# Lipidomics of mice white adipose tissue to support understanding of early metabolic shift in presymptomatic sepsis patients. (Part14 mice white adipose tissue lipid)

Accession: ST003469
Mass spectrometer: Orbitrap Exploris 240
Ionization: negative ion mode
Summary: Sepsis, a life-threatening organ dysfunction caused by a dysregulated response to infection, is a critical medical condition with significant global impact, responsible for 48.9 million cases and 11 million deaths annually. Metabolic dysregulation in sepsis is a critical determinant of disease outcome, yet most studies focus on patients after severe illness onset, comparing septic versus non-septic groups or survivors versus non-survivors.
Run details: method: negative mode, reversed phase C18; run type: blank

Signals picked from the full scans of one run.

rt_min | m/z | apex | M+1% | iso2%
8.21 | 309.895 | 3.7e4 | - | -
8.21 | 985.524 | 3.6e4 | - | -
8.21 | 882.576 | 3.6e4 | - | -
8.21 | 202.073 | 2.8e4 | - | -
8.22 | 315.965 | 5.1e4 | - | -
8.22 | 514.164 | 4.6e4 | - | -
8.22 | 881.565 | 3.7e4 | - | -
8.22 | 246.965 | 3.2e4 | - | -
8.22 | 608.331 | 3.2e4 | - | -
8.22 | 864.586 | 3.1e4 | - | -
8.22 | 541.838 | 2.6e4 | - | -
8.22 | 466.161 | 2.6e4 | - | -
8.22 | 356.910 | 2.5e4 | - | -
8.23 | 814.593 | 5.5e4 | 46 | -
8.23 | 1057.520 | 5.3e4 | - | -
8.23 | 223.899 | 4.1e4 | - | -
8.23 | 203.978 | 4.1e4 | - | -
8.23 | 574.177 | 3.9e4 | - | -
8.23 | 917.538 | 3.7e4 | - | -
8.23 | 798.657 | 2.8e4 | - | -
8.23 | 443.831 | 2.8e4 | - | -
8.23 | 361.970 | 2.6e4 | - | -
8.24 | 1125.508 | 5.2e4 | - | -
8.24 | 1056.518 | 4.7e4 | - | -
8.24 | 988.529 | 4.4e4 | 67 | -
8.24 | 306.937 | 4.2e4 | - | -
8.24 | 342.051 | 4.2e4 | - | -
8.24 | 281.950 | 3.9e4 | - | -
8.24 | 420.068 | 3.7e4 | - | -
8.24 | 238.858 | 3.1e4 | - | -
8.24 | 573.789 | 3.1e4 | - | -
8.24 | 1001.566 | 3.1e4 | - | -
8.24 | 500.141 | 2.8e4 | - | -
8.24 | 291.200 | 2.7e4 | - | -
8.24 | 227.932 | 2.7e4 | - | -
8.24 | 222.028 | 2.4e4 | - | -
8.24 | 943.536 | 2.4e4 | - | -
8.26 | 274.960 | 4.9e4 | - | -
8.26 | 513.169 | 3.4e4 | - | -
8.26 | 454.135 | 3.3e4 | - | -
8.26 | 210.884 | 2.8e4 | - | -
8.26 | 535.289 | 2.7e4 | - | -
8.26 | 299.919 | 2.5e4 | - | -
8.26 | 259.897 | 2.4e4 | - | -
8.26 | 379.156 | 2.3e4 | - | -
8.26 | 576.802 | 2.3e4 | - | -
8.27 | 232.859 | 2.7e4 | - | -
8.27 | 241.883 | 2.6e4 | - | -
8.27 | 627.256 | 2.5e4 | - | -
8.28 | 911.584 | 3.5e4 | - | -
8.28 | 1011.524 | 3.1e4 | 74 | -
8.28 | 680.757 | 2.8e4 | - | -
8.28 | 564.147 | 2.4e4 | - | -
8.28 | 262.892 | 2.2e4 | - | -
8.29 | 381.859 | 3.6e4 | - | -
8.29 | 576.175 | 3.4e4 | - | -
8.29 | 544.184 | 3.0e4 | - | -
8.29 | 248.849 | 2.7e4 | - | -
8.29 | 231.878 | 2.6e4 | - | -
8.30 | 517.833 | 2.2e4 | - | -
8.32 | 506.132 | 2.8e4 | - | -
8.32 | 696.793 | 2.3e4 | - | -
8.32 | 631.817 | 2.3e4 | - | -
8.32 | 384.875 | 2.3e4 | - | -
8.33 | 635.760 | 3.1e4 | - | -
8.33 | 233.930 | 2.3e4 | - | -
8.34 | 316.948 | 2.3e4 | - | -
8.37 | 712.837 | 2.4e4 | - | -
8.37 | 417.077 | 2.2e4 | - | -
8.38 | 229.882 | 2.6e4 | - | -
8.38 | 257.768 | 2.6e4 | - | -
8.39 | 458.861 | 3.6e4 | - | -
8.39 | 588.819 | 2.8e4 | - | -
8.40 | 367.907 | 3.1e4 | - | -
8.40 | 622.856 | 2.8e4 | - | -
8.41 | 784.764 | 2.7e4 | - | -
8.42 | 280.825 | 3.0e4 | - | -
8.44 | 686.773 | 2.3e4 | - | -
8.45 | 774.808 | 2.6e4 | - | -
8.45 | 609.826 | 2.4e4 | - | -
8.47 | 309.174 | 3.0e4 | - | -
8.47 | 634.760 | 2.7e4 | - | -
8.48 | 354.913 | 3.9e4 | - | -
8.48 | 660.824 | 2.8e4 | - | -
8.49 | 603.810 | 3.2e4 | - | -
8.49 | 437.814 | 2.4e4 | - | -
8.49 | 258.916 | 2.3e4 | - | -
8.51 | 254.917 | 2.8e4 | - | -
8.51 | 362.940 | 2.5e4 | - | -
8.51 | 227.796 | 2.2e4 | - | -
8.52 | 569.846 | 3.1e4 | - | -
8.52 | 693.790 | 2.2e4 | - | -
8.53 | 242.852 | 4.7e4 | - | -
8.53 | 272.959 | 3.2e4 | - | -
8.53 | 836.779 | 2.6e4 | - | -
8.53 | 227.492 | 2.3e4 | - | -
8.54 | 389.891 | 3.2e4 | - | -
8.57 | 299.905 | 5.4e4 | - | -
8.57 | 281.950 | 5.2e4 | - | -
8.57 | 233.930 | 4.2e4 | - | -
8.57 | 204.980 | 3.9e4 | - | -
8.57 | 236.929 | 3.9e4 | - | -
8.57 | 342.007 | 3.8e4 | - | -
8.57 | 222.028 | 3.5e4 | - | -
8.57 | 331.979 | 3.4e4 | - | -
8.57 | 246.965 | 3.3e4 | - | -
8.57 | 342.825 | 3.1e4 | - | -
8.57 | 254.924 | 3.0e4 | - | -
8.57 | 312.739 | 3.0e4 | - | -
8.59 | 426.103 | 2.3e4 | - | -
8.61 | 324.882 | 2.6e4 | - | -
8.62 | 680.757 | 2.9e4 | - | -
8.62 | 323.884 | 2.6e4 | - | -
8.62 | 454.135 | 2.3e4 | - | -
8.63 | 314.736 | 2.4e4 | - | -
8.63 | 479.800 | 2.3e4 | - | -
8.64 | 257.768 | 2.9e4 | - | -
8.65 | 207.830 | 2.4e4 | - | -
8.69 | 243.947 | 2.6e4 | - | -
8.69 | 436.877 | 2.3e4 | - | -
8.70 | 378.844 | 2.6e4 | - | -
8.70 | 437.814 | 2.4e4 | - | -
8.71 | 450.845 | 2.9e4 | - | -
8.71 | 304.940 | 2.6e4 | - | -
8.71 | 500.141 | 2.5e4 | - | -
8.71 | 774.809 | 2.5e4 | - | -
8.71 | 712.838 | 2.2e4 | - | -
8.72 | 299.919 | 3.3e4 | - | -
8.72 | 564.831 | 2.4e4 | - | -
8.72 | 515.115 | 2.3e4 | - | -
8.73 | 520.832 | 3.5e4 | - | -
8.73 | 280.905 | 3.5e4 | - | -
8.73 | 588.820 | 2.9e4 | - | -
8.73 | 748.744 | 2.5e4 | - | -
8.73 | 203.060 | 2.4e4 | - | -
8.74 | 566.835 | 3.2e4 | - | -
8.74 | 693.791 | 2.7e4 | - | -
8.78 | 320.876 | 2.5e4 | - | -
8.78 | 566.774 | 2.3e4 | - | -
8.78 | 236.759 | 2.2e4 | - | -
8.79 | 608.331 | 2.2e4 | - | -
8.79 | 201.822 | 2.2e4 | - | -
8.80 | 343.910 | 3.6e4 | - | -
8.81 | 356.923 | 5.3e4 | - | -
8.82 | 204.957 | 2.8e4 | - | -
8.83 | 686.774 | 3.5e4 | - | -
8.84 | 631.818 | 3.4e4 | - | -
8.84 | 492.831 | 2.9e4 | - | -
8.84 | 331.979 | 2.2e4 | - | -
8.86 | 247.840 | 2.9e4 | - | -
8.86 | 565.281 | 2.9e4 | - | -
8.86 | 690.776 | 2.5e4 | - | -
8.86 | 400.784 | 2.4e4 | - | -
8.87 | 253.773 | 3.7e4 | - | -
8.87 | 305.900 | 2.4e4 | - | -
8.87 | 244.849 | 2.4e4 | - | -
8.89 | 417.078 | 2.8e4 | - | -
8.89 | 437.814 | 2.6e4 | - | -
8.89 | 576.174 | 2.5e4 | - | -
8.90 | 644.785 | 2.9e4 | - | -
8.90 | 504.804 | 2.9e4 | - | -
8.90 | 212.881 | 2.2e4 | - | -
8.91 | 393.172 | 2.7e4 | - | -
8.92 | 441.892 | 2.9e4 | - | -
8.92 | 774.745 | 2.5e4 | - | -
8.92 | 238.932 | 2.4e4 | - | -
8.93 | 573.789 | 2.5e4 | - | -
8.93 | 280.825 | 2.4e4 | - | -
8.95 | 564.830 | 3.4e4 | - | -
8.95 | 279.857 | 3.0e4 | - | -
8.95 | 206.966 | 2.8e4 | - | -
8.95 | 248.850 | 2.6e4 | - | -
8.95 | 544.185 | 2.5e4 | - | -
8.95 | 329.085 | 2.4e4 | - | -
8.96 | 622.856 | 3.2e4 | - | -
8.96 | 400.783 | 2.6e4 | - | -
8.97 | 619.224 | 2.7e4 | - | -
8.97 | 246.965 | 2.4e4 | - | -
8.97 | 207.830 | 2.3e4 | - | -
8.98 | 712.774 | 2.7e4 | - | -
8.98 | 452.845 | 2.4e4 | - | -
8.99 | 251.787 | 2.7e4 | - | -
8.99 | 201.822 | 2.5e4 | - | -
8.99 | 304.940 | 2.3e4 | - | -
9.00 | 457.879 | 3.5e4 | - | -
9.00 | 250.145 | 3.0e4 | - | -
9.01 | 243.947 | 2.2e4 | - | -
9.04 | 411.881 | 2.4e4 | - | -
9.06 | 223.848 | 2.7e4 | - | -
9.07 | 488.828 | 5.0e4 | - | -
9.07 | 566.774 | 2.4e4 | - | -
9.07 | 304.903 | 2.4e4 | - | -
9.08 | 227.493 | 2.8e4 | - | -
9.08 | 262.857 | 2.2e4 | - | -
9.09 | 229.881 | 2.9e4 | - | -
9.09 | 588.820 | 2.7e4 | - | -
9.09 | 491.830 | 2.3e4 | - | -
9.11 | 686.773 | 2.7e4 | - | -
9.12 | 305.927 | 4.0e4 | - | -
9.12 | 573.789 | 3.5e4 | - | -
